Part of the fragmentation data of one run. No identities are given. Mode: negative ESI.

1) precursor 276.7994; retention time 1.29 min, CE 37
(126.905 100)
(276.800 86)

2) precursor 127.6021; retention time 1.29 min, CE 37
(51.069 81)
(98.066 100)

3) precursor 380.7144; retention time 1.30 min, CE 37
(126.905 100)
(380.715 11)

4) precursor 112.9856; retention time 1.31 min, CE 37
(68.996 100)
(71.192 4)
(72.980 7)

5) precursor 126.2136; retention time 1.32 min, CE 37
(66.198 90)
(74.303 80)
(78.986 81)
(79.252 79)
(80.092 82)
(126.210 100)

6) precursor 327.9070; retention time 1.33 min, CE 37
(60.130 1)
(61.322 1)
(65.135 1)
(72.954 1)
(76.692 1)
(99.171 2)
(105.804 1)
(126.905 100)
(140.293 1)
(183.225 1)

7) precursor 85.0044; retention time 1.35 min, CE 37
(58.387 3)
(64.207 4)
(72.229 6)
(74.196 4)
(75.002 4)
(85.004 100)

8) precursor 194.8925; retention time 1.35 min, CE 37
(126.905 100)
(194.893 3)

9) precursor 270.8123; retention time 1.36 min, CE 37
(71.012 2)
(71.016 6)
(102.879 1)
(126.905 100)
(188.118 1)
(270.813 1)

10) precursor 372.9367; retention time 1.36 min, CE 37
(65.295 2)
(65.513 2)
(73.013 2)
(75.221 1)
(82.230 2)
(126.905 100)
(190.858 2)

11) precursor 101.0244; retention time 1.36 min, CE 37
(84.951 100)

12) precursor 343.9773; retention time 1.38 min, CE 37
(50.615 74)
(51.936 73)
(58.340 100)
(67.275 76)
(153.705 88)
(187.624 85)
(247.318 89)

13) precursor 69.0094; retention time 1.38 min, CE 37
(50.619 15)
(62.214 15)
(65.264 15)
(69.009 100)

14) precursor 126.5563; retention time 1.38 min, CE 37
(126.905 100)
(127.049 1)

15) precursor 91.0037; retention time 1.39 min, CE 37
(71.788 100)

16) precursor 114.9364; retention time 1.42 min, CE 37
(71.014 3)
(73.055 2)
(73.059 3)
(114.936 100)

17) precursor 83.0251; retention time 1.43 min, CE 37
(58.251 5)
(83.025 100)

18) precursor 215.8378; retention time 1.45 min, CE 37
(87.048 2)
(126.905 50)
(184.022 2)
(215.838 100)

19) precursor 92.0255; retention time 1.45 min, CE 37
(65.015 100)
(92.026 24)

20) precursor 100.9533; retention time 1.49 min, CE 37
(84.951 100)

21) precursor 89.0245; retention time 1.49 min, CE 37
(72.331 100)
(77.268 67)
(86.059 49)
(89.024 56)

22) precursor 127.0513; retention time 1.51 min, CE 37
(126.905 100)

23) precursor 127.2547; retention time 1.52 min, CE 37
(126.905 100)
(127.049 1)

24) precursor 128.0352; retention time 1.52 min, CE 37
(57.419 47)
(128.035 100)

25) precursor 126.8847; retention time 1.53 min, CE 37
(126.905 100)

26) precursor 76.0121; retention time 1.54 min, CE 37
(51.886 11)
(76.012 100)

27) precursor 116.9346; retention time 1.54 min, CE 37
(57.345 3)
(64.637 4)
(73.030 16)
(114.710 4)
(116.935 100)

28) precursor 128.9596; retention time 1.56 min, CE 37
(58.928 15)
(70.705 100)
(70.934 13)
(71.621 13)
(84.877 11)
(101.544 14)

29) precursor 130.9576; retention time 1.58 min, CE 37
(70.033 61)
(72.428 100)
(77.813 66)
(93.542 60)

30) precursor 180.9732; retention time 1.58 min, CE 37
(112.986 100)

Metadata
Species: Mus musculus
MS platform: Thermo Q Exactive Plus Orbitrap
Sample: material: primary hepatocytes; genotype: wild type; treatment: 5 mM glutamine resupply after glutamine-free medium; time: 60 min after glutamine; chromatography: Other; HILICpak VT50 2D column (150 mm x 2.0 mm, 5 µm particle size, Shodex, Japan)
Title: GLS2KO vs WT mouse hepatocytes
